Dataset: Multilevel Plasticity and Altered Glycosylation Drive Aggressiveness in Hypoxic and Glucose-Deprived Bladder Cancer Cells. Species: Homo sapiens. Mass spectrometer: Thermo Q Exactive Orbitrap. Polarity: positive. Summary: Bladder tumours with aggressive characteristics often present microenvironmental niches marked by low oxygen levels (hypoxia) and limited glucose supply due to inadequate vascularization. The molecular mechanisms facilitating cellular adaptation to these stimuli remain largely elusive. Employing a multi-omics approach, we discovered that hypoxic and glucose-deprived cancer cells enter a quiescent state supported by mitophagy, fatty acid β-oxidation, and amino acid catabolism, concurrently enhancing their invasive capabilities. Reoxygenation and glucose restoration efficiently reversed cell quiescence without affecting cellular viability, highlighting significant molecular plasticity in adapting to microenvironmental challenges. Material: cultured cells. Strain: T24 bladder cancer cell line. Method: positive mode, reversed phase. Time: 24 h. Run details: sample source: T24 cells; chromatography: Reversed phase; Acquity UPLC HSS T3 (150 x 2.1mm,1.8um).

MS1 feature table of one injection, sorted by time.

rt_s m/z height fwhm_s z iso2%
48 112.8960 9.7e5 4 - -
48 104.0789 6.4e5 4 - -
48 264.0136 4.6e5 4 - -
48 98.9192 4.0e5 5 - -
49 137.0709 2.3e7 5 - -
49 162.1124 1.7e7 5 1 -
49 148.0603 7.8e6 6 1 -
49 184.0733 7.7e6 6 1 -
49 130.0500 3.3e6 6 1 -
49 192.0242 2.5e6 6 1 -
49 170.0423 1.7e6 5 - -
49 214.0061 1.3e6 5 - -
49 271.9646 8.8e5 4 - -
49 134.0448 5.5e5 8 - -
49 178.0086 5.3e5 6 - -
49 102.0554 3.8e5 6 - -
49 222.8885 3.7e5 10 - -
49 273.9616 3.2e5 4 - -
50 132.0768 1.7e7 10 1 1
50 164.9300 1.5e6 13 - -
50 146.1175 1.4e6 4 - -
50 121.0650 1.0e6 108 - -
50 81.0535 4.4e5 5 - -
50 138.0524 4.1e5 4 - -
52 116.0709 1.1e7 6 1 -
52 118.0865 1.8e6 9 1 -
52 123.0555 1.1e6 12 1 -
52 348.0699 6.5e5 4 - -
52 112.0509 5.8e5 4 - -
52 131.1180 4.1e5 4 - -
52 180.9039 3.5e5 12 - -
52 255.0973 3.3e5 5 - -
53 122.0966 2.8e6 5 1 -
53 142.9481 1.6e6 14 - -
53 98.9847 1.2e6 9 - -
53 163.1228 5.2e5 6 - -
53 150.0583 4.0e5 8 - -
53 136.0618 3.3e5 10 - -
54 132.1019 1.0e6 7 - -
54 125.9864 6.8e5 5 - -
